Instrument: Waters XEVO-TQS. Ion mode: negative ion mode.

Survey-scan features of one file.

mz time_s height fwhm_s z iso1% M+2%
432.047 522 2.5e6 37 - - -
509.301 522 2.4e6 10 - - -
432.175 522 2.2e6 43 - - -
215.133 522 2.1e6 20 - - -
364.713 522 2.1e6 12 - - -
432.815 522 2.1e6 39 - - -
274.914 522 2.0e6 57 - - -
372.714 524 6.4e6 8 - - -
370.090 524 6.0e6 18 - - -
509.237 524 2.0e6 75 - - -
214.429 526 2.7e6 69 - - -
510.325 526 2.4e6 29 - - -
431.855 526 2.2e6 59 - - -
214.365 528 2.3e6 33 - - -
313.253 528 2.3e6 29 - - -
373.098 530 2.9e6 65 - - -
509.365 532 3.0e6 18 - - -
431.535 532 2.4e6 45 - - -
186.651 534 2.2e6 84 - - -
510.197 534 2.1e6 33 - - -
96.660 536 2.0e6 55 - - -
209.053 538 3.3e6 14 - - -
431.215 538 3.0e6 24 - - -
431.919 538 2.4e6 31 - - -
274.594 538 2.1e6 14 - - -
274.530 538 2.0e6 57 - - -
274.274 538 1.9e6 18 - - -
552.696 540 2.9e6 22 - - -
286.371 542 3.3e6 63 - - -
286.307 542 2.3e6 55 - - -
510.773 542 2.0e6 35 - - -
214.557 544 4.0e6 33 - - -
550.776 544 2.8e6 22 - - -
509.813 544 2.6e6 18 - - -
628.094 544 2.0e6 35 - - -
208.477 547 3.0e6 24 - - -
157.017 547 2.6e6 53 - - -
448.944 549 2.3e6 29 - - -
628.286 551 3.0e6 22 - - -
432.431 551 2.3e6 39 - - -
510.453 551 2.2e6 45 - - -
448.240 553 2.2e6 53 - - -
551.672 555 2.0e6 16 - - -
628.222 557 2.4e6 45 - - -
215.133 557 2.2e6 20 - - -
628.478 557 2.1e6 12 - - -
294.052 559 4.7e6 12 - - -
448.816 561 2.9e6 27 - - -
274.786 561 2.2e6 37 - - -
432.495 561 2.2e6 61 - - -
217.181 563 4.1e6 20 - - -
412.653 563 2.7e6 18 - - -
510.005 567 2.4e6 20 - - -
313.381 567 2.1e6 24 - - -
432.367 571 2.5e6 41 - - -
551.096 571 2.4e6 57 - - -
510.517 571 2.0e6 20 - - -
448.176 575 1.9e6 20 - - -
432.239 577 2.5e6 22 - - -
509.429 581 2.9e6 20 - - -
